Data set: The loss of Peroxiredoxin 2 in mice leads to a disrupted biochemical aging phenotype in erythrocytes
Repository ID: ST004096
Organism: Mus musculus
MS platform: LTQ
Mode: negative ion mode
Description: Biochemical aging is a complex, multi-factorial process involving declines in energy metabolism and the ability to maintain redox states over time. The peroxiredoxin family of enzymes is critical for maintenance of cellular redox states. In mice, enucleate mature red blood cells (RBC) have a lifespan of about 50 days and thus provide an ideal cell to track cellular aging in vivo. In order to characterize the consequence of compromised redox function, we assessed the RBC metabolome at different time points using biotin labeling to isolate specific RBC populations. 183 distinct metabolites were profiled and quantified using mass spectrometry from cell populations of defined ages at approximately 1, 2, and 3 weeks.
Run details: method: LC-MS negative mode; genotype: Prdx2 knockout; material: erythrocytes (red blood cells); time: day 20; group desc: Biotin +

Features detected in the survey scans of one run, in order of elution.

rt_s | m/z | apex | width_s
265 | 312.5 | 4.2e3 | 25
265 | 326.7 | 1.5e3 | 3
265 | 564.0 | 1.4e3 | 5
265 | 367.5 | 1.3e3 | 5
265 | 475.9 | 1.0e3 | 3
265 | 466.2 | 1.0e3 | 5
265 | 388.0 | 9.9e2 | 6
265 | 474.2 | 9.7e2 | 5
265 | 408.6 | 9.3e2 | 4
265 | 647.2 | 9.2e2 | 4
265 | 440.0 | 2.0e3 | 3
265 | 315.0 | 1.7e3 | 17
265 | 364.1 | 1.6e3 | 5
265 | 456.6 | 1.5e3 | 6
265 | 407.8 | 1.4e3 | 3
265 | 272.2 | 1.3e3 | 2
265 | 335.6 | 1.1e3 | 7
265 | 445.0 | 1.0e3 | 5
265 | 323.2 | 9.9e2 | 10
266 | 206.2 | 5.5e3 | 2
266 | 456.0 | 1.5e3 | 2
266 | 451.8 | 1.4e3 | 3
266 | 339.5 | 1.3e3 | 9
266 | 441.5 | 1.3e3 | 8
266 | 414.7 | 1.2e3 | 8
266 | 392.9 | 1.2e3 | 3
266 | 423.3 | 1.0e3 | 6
266 | 451.0 | 9.3e2 | 3
266 | 350.5 | 1.7e3 | 9
266 | 309.0 | 1.4e3 | 3
266 | 410.7 | 1.1e3 | 7
266 | 508.6 | 9.8e2 | 9
267 | 280.5 | 2.1e3 | 5
267 | 442.7 | 1.6e3 | 9
267 | 340.6 | 1.4e3 | 3
267 | 375.1 | 1.4e3 | 2
267 | 461.4 | 1.1e3 | 6
267 | 448.6 | 1.1e3 | 3
267 | 537.5 | 9.8e2 | 4
267 | 257.2 | 5.5e3 | 2
267 | 418.5 | 4.5e3 | 4
267 | 232.1 | 1.9e3 | 3
267 | 376.2 | 1.4e3 | 7
267 | 492.2 | 1.2e3 | 1
267 | 461.9 | 1.2e3 | 4
267 | 374.3 | 1.2e3 | 6
267 | 518.6 | 1.2e3 | 3
267 | 463.1 | 1.0e3 | 4
267 | 336.7 | 9.9e2 | 2
267 | 457.6 | 9.6e2 | 9
268 | 263.2 | 1.4e3 | 2
268 | 291.1 | 1.2e3 | 5
268 | 449.8 | 1.0e3 | 14
268 | 511.2 | 1.0e3 | 7
268 | 239.1 | 5.0e3 | 2
268 | 462.3 | 2.0e3 | 3
268 | 262.3 | 1.9e3 | 3
268 | 447.3 | 1.4e3 | 3
268 | 433.1 | 1.3e3 | 17
268 | 424.5 | 1.2e3 | 8
268 | 348.9 | 1.2e3 | 6
269 | 472.2 | 2.2e3 | 3
269 | 429.4 | 1.5e3 | 7
269 | 370.2 | 1.5e3 | 5
269 | 302.2 | 1.3e3 | 2
269 | 345.8 | 1.3e3 | 10
269 | 495.7 | 1.1e3 | 3
269 | 540.4 | 1.1e3 | 4
269 | 670.0 | 9.8e2 | 5
269 | 413.0 | 9.6e2 | 5
269 | 284.2 | 4.6e3 | 6
269 | 273.0 | 2.1e3 | 5
269 | 286.2 | 1.9e3 | 2
269 | 488.4 | 9.4e2 | 6
269 | 417.9 | 3.3e3 | 4
269 | 396.5 | 2.4e3 | 3
269 | 315.4 | 1.6e3 | 6
269 | 372.4 | 1.5e3 | 5
269 | 501.8 | 1.5e3 | 11
269 | 252.0 | 1.5e3 | 14
269 | 512.7 | 1.2e3 | 10
269 | 280.2 | 1.1e3 | 2
270 | 345.3 | 2.0e3 | 6
270 | 394.8 | 1.4e3 | 5
270 | 399.3 | 1.4e3 | 4
270 | 381.3 | 1.3e3 | 4
270 | 359.0 | 1.3e3 | 3
270 | 498.5 | 1.2e3 | 8
270 | 383.6 | 1.2e3 | 3
270 | 499.6 | 1.1e3 | 4
270 | 460.2 | 1.1e3 | 5
270 | 607.8 | 1.1e3 | 6
270 | 560.6 | 1.0e3 | 6
270 | 566.3 | 9.7e2 | 4
270 | 356.6 | 6.8e3 | 11
270 | 387.4 | 1.8e3 | 5
270 | 506.7 | 1.5e3 | 5
270 | 432.2 | 1.4e3 | 8
270 | 346.9 | 1.1e3 | 2
270 | 377.1 | 1.1e3 | 4
